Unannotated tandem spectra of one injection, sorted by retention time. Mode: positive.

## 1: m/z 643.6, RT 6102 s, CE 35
mz,intensity
280.8,37
287.1,11
287.9,53
355.1,46
366.2,12
434.2,27
527.5,21
542.3,47
573.1,57
582.5,13
594.5,25
608.6,33
625.8,100
626.5,94

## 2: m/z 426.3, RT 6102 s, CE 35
mz,intensity
149.2,29
174.1,27
185.2,24
301.5,25
332.1,28
337.4,38
357.0,24
373.1,29
385.1,39
391.0,49
407.8,100
408.5,41
409.4,83
411.5,46

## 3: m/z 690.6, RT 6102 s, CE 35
mz,intensity
233.2,15
307.0,33
402.4,22
406.7,18
496.1,100
545.5,29
593.4,26
618.1,50
645.3,34
649.1,37
672.0,86
673.3,50

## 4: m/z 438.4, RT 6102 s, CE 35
mz,intensity
239.2,10
283.3,7
321.2,5
389.4,5
402.3,6
421.3,100

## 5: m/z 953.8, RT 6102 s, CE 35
mz,intensity
311.9,14
414.7,16
445.7,16
563.2,19
595.7,41
699.7,14
703.0,29
727.6,16
832.3,52
893.7,20
907.8,42
934.6,22
936.2,100
937.9,71

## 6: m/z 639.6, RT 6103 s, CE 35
mz,intensity
190.9,13
246.9,12
290.8,14
369.3,53
371.2,59
389.0,47
392.1,22
406.7,18
445.4,14
499.6,14
611.4,42
612.7,22
621.4,100
622.5,27

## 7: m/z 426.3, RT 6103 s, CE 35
mz,intensity
151.1,100
295.8,19
301.3,15
312.2,22
339.3,60
395.6,24
408.1,31

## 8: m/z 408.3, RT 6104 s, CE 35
mz,intensity
122.9,17
132.8,5
195.2,9
197.0,8
201.1,12
209.2,12
265.5,6
286.6,5
372.6,21
377.2,100
389.8,21
390.8,36
399.3,52

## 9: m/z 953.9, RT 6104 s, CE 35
mz,intensity
330.2,8
338.3,13
355.4,14
419.3,13
432.0,17
449.2,12
460.3,10
461.3,16
703.3,10
788.5,36
909.1,29
936.0,100
936.7,93
937.7,63

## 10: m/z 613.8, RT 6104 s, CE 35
mz,intensity
243.5,15
267.2,34
289.2,22
356.0,32
357.1,100
358.1,61
371.0,22
443.4,20
475.3,23
572.3,33
582.5,24
595.6,36
596.7,29
597.4,42

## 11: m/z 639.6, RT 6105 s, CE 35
mz,intensity
215.1,8
341.5,10
369.5,9
371.3,21
387.1,8
389.1,52
406.8,8
411.6,13
430.2,8
492.9,9
535.2,8
592.8,11
611.4,19
621.5,100

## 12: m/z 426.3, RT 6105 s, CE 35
mz,intensity
130.9,21
133.3,33
134.9,18
155.0,18
167.0,18
232.2,11
235.4,14
237.3,30
314.3,23
315.3,24
382.5,22
390.5,27
407.9,100
409.0,23

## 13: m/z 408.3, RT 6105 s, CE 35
mz,intensity
137.0,5
193.2,5
195.1,5
223.5,5
236.6,6
283.5,8
323.3,7
341.2,5
342.1,4
363.3,10
367.3,5
377.2,100
390.3,30
391.3,10

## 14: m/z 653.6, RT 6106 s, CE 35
mz,intensity
201.0,33
229.0,16
247.5,19
284.3,17
371.1,20
383.3,28
400.4,41
406.8,25
449.5,18
579.4,30
604.5,22
625.3,29
634.9,43
635.6,100

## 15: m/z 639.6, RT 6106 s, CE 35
mz,intensity
321.4,13
369.2,35
371.0,30
373.2,11
387.2,16
389.2,36
406.5,10
443.3,18
453.0,11
481.7,8
561.7,8
608.5,8
611.5,78
621.6,100

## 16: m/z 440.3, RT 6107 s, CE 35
mz,intensity
176.1,10
272.3,9
287.3,8
296.3,8
322.4,11
334.3,12
355.8,12
357.0,10
390.9,10
404.3,32
405.2,14
408.2,18
422.2,100
423.4,40

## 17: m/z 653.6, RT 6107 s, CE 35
mz,intensity
232.8,14
328.2,15
389.1,26
401.3,27
429.2,18
490.8,23
523.6,14
535.4,18
537.4,15
567.9,16
599.7,100
617.5,23
635.8,74
636.8,14

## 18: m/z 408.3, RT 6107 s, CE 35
mz,intensity
107.8,19
182.8,7
195.2,11
237.3,8
258.8,7
263.3,9
287.0,8
313.2,7
337.1,18
350.3,11
372.8,18
377.3,100
390.5,78
391.4,20

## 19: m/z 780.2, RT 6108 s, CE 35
mz,intensity
331.5,32
371.2,42
435.2,34
498.7,78
500.6,35
509.4,28
520.7,52
526.7,42
591.5,39
706.4,31
721.7,73
728.2,42
762.6,100
763.8,86

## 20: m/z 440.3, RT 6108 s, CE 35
mz,intensity
168.3,11
212.7,8
242.8,7
259.1,9
294.2,7
335.4,8
371.0,12
373.9,19
381.5,7
391.1,17
408.6,14
421.3,23
422.1,100
423.4,12

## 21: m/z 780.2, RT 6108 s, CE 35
mz,intensity
400.6,37
482.5,49
483.4,35
486.2,42
500.4,55
577.4,42
585.5,53
591.2,41
690.8,46
711.6,35
729.1,35
742.8,65
763.1,96
764.0,100

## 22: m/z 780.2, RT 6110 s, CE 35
mz,intensity
301.2,87
423.3,46
483.6,23
499.0,88
500.3,62
505.5,23
634.8,26
703.4,37
713.6,26
727.6,43
731.5,27
742.0,40
763.0,53
763.9,100

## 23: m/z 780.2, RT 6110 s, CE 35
mz,intensity
351.0,36
493.4,72
501.4,39
520.3,44
646.5,45
714.5,31
719.5,100
728.4,45
737.3,91
747.3,31
761.5,34
763.4,68
765.6,48
766.8,32

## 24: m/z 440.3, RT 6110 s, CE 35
mz,intensity
159.0,11
252.3,14
281.2,14
289.3,20
295.5,12
381.3,13
386.8,15
391.1,20
404.3,19
405.1,18
409.2,28
421.5,11
422.2,100
423.2,26

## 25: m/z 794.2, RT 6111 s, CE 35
mz,intensity
267.0,18
359.1,35
375.2,20
401.0,74
410.3,20
429.1,56
489.1,40
505.1,50
579.0,51
694.0,17
711.1,62
726.8,100
736.7,17
776.4,57

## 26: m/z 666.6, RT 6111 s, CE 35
mz,intensity
291.2,30
309.4,17
396.2,17
412.8,18
434.5,26
503.4,21
599.3,65
617.6,52
624.2,28
625.2,17
627.0,27
635.1,33
648.4,100
649.4,32

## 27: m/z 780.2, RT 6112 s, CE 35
mz,intensity
285.3,53
331.4,100
500.2,31
557.7,96
580.2,44
607.4,34
662.6,85
679.6,40
685.6,64
703.4,34
711.9,25
720.9,34
731.9,59
745.7,32

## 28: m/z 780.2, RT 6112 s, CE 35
mz,intensity
319.8,39
453.4,52
486.5,39
498.4,39
527.1,62
544.6,67
601.0,50
677.5,78
678.5,60
694.6,42
721.6,82
732.2,100
750.3,78
764.2,81

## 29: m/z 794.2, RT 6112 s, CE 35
mz,intensity
325.3,19
356.9,57
358.7,24
401.4,26
489.0,35
504.9,33
562.9,27
579.2,100
655.4,20
677.6,56
710.8,59
719.6,32
726.9,62
735.8,26

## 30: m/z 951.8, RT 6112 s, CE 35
mz,intensity
327.2,10
431.2,58
448.5,20
701.4,20
761.8,9
821.1,21
834.0,26
875.7,14
879.4,13
933.8,47
935.7,100

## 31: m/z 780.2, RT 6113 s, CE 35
mz,intensity
357.0,38
371.3,30
377.5,47
401.0,27
402.3,34
489.2,31
495.6,22
560.0,22
562.7,21
660.3,22
691.8,34
711.2,24
712.6,22
780.6,100

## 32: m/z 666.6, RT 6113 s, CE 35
mz,intensity
253.6,15
261.3,45
317.3,26
353.3,65
412.5,72
439.2,19
505.6,42
506.5,52
599.2,80
602.7,66
613.0,33
617.6,99
648.6,100

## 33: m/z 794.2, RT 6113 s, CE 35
mz,intensity
401.2,46
415.1,14
423.3,10
430.8,32
445.0,9
463.7,13
489.1,55
504.9,33
578.7,16
603.2,19
670.6,13
710.9,40
726.8,100
735.6,20

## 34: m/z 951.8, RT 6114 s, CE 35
mz,intensity
431.0,9
493.3,5
699.7,5
709.2,10
849.1,7
916.7,6
923.9,6
933.6,10
935.9,100

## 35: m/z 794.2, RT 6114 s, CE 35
mz,intensity
297.0,16
329.1,16
402.2,31
431.6,16
489.5,30
490.1,19
505.1,46
505.9,22
563.3,17
580.4,20
711.8,31
727.7,100
776.0,20
776.9,23

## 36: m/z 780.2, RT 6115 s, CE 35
mz,intensity
281.1,39
332.3,94
337.3,100
371.2,27
537.6,36
578.6,93
590.7,35
665.6,40
719.7,39
720.5,57
726.9,62
736.0,49
762.6,78
779.8,27

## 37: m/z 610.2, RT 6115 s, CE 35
mz,intensity
221.2,5
267.0,17
327.4,6
355.1,100
561.5,4
576.9,5
591.7,20
592.8,7

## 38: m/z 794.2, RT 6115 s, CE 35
mz,intensity
267.1,32
281.3,34
340.9,24
371.2,24
389.0,25
397.4,35
469.0,24
490.0,25
505.9,72
711.9,71
728.0,100
745.6,53
777.4,31
794.6,94

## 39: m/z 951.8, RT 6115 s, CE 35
mz,intensity
445.4,6
601.3,7
697.9,5
701.6,11
875.4,8
911.0,6
933.2,7
935.8,100

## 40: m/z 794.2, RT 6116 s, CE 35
mz,intensity
223.0,100
315.0,79
371.0,39
400.2,92
417.2,47
479.7,34
490.1,64
504.7,85
580.9,52
597.0,36
617.4,41
623.5,41
684.7,43
777.6,25

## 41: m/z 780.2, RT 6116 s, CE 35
mz,intensity
379.3,32
451.2,28
546.5,39
571.9,88
579.2,49
619.1,47
673.5,28
684.6,67
719.9,65
726.9,32
729.7,28
731.0,49
743.2,100
750.0,77

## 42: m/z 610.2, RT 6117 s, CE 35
mz,intensity
267.0,15
281.1,6
355.0,100
415.2,4
463.3,5
591.6,30
592.7,8

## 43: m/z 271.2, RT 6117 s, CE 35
mz,intensity
80.8,10
92.9,7
147.0,5
179.1,10
191.1,8
197.0,6
201.4,14
229.4,14
235.4,16
243.1,30
253.1,100
254.1,12

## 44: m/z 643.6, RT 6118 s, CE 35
mz,intensity
222.9,45
227.3,51
371.1,100
396.7,62
433.5,35
434.2,28
485.4,36
495.4,32
543.3,61
598.2,51
598.9,84
608.8,28
626.5,75
627.9,49

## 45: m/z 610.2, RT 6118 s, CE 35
mz,intensity
221.2,8
267.2,6
281.2,5
327.1,7
355.1,100
415.1,8
463.4,5
577.1,4
591.5,16
592.7,20

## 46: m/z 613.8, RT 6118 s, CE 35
mz,intensity
223.1,17
267.3,25
355.1,36
356.5,27
357.6,100
524.4,23
546.5,30
564.4,24
569.1,29
578.5,17
582.5,20
595.7,68
596.5,28
597.5,21

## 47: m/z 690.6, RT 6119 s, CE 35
mz,intensity
238.9,83
275.7,56
386.6,54
461.6,100
515.4,40
569.5,54
585.9,34
599.4,40
626.6,89
646.0,46
654.9,63
663.8,49
673.0,48

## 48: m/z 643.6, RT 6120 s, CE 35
mz,intensity
283.0,47
523.2,48
533.5,20
586.7,12
590.5,26
609.0,20
627.4,100

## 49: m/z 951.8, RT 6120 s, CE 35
mz,intensity
288.1,21
431.4,27
702.5,35
743.1,16
756.2,16
765.6,20
831.2,44
832.2,9
847.6,19
896.1,10
910.8,11
935.0,52
935.8,43
936.8,100

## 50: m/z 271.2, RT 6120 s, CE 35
mz,intensity
183.7,38
200.1,100
210.6,56
252.0,84
252.8,93
271.2,30

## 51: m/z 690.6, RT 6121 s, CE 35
mz,intensity
257.4,30
282.0,31
319.5,32
378.3,40
395.5,51
406.1,42
408.2,51
424.3,45
434.6,82
544.2,55
603.4,53
655.3,41
672.7,100
673.7,51

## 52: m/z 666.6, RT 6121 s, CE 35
mz,intensity
319.6,38
381.3,67
397.0,63
415.4,66
429.0,38
449.6,38
509.7,38
527.4,35
547.8,48
605.5,40
607.4,39
631.6,53
649.3,100
650.6,56

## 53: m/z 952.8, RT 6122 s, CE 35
mz,intensity
397.0,8
401.1,15
449.4,11
520.6,20
639.7,10
684.6,32
697.2,23
743.5,12
817.8,15
831.4,66
876.3,14
935.4,100
936.3,77
937.2,98

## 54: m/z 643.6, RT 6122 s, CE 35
mz,intensity
217.1,23
229.2,19
417.4,17
430.9,18
435.2,27
443.7,28
523.1,49
541.4,24
581.0,23
588.1,21
609.2,8
626.9,100
627.5,27
643.7,32

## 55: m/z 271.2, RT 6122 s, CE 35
mz,intensity
130.1,12
142.7,6
173.0,11
178.3,7
196.9,12
203.1,10
213.3,7
224.3,17
225.4,11
227.3,10
230.1,7
240.0,18
253.3,100
254.4,16

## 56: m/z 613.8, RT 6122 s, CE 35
mz,intensity
355.3,31
356.3,23
357.2,88
358.2,100
359.1,23
407.3,22
487.3,23
493.2,42
526.7,26
539.6,25
568.4,25
571.1,39
594.8,23
595.8,75

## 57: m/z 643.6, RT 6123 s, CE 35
mz,intensity
327.2,7
343.1,26
390.1,21
395.4,6
434.3,11
467.7,9
487.3,22
527.5,7
573.3,33
583.4,18
607.7,8
612.2,87
625.7,100

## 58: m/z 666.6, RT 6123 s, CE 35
mz,intensity
207.4,27
271.1,43
341.2,18
394.3,22
415.2,53
488.8,29
509.6,37
537.3,98
597.8,55
648.1,14
649.8,100

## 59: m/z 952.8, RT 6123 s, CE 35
mz,intensity
329.0,15
431.1,10
432.3,33
521.3,7
577.7,10
580.3,4
684.4,12
829.1,12
831.7,19
910.6,15
935.1,48
935.8,25
936.8,100
937.5,19

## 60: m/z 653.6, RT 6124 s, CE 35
mz,intensity
187.2,47
330.8,27
390.2,16
425.6,15
444.5,37
456.4,15
485.9,25
489.3,17
500.9,23
563.0,17
594.7,31
605.4,40
636.7,100
637.4,76

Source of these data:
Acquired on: LTQ-FT (Thermo Fisher Scientific)
Sample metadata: blank injection
Title: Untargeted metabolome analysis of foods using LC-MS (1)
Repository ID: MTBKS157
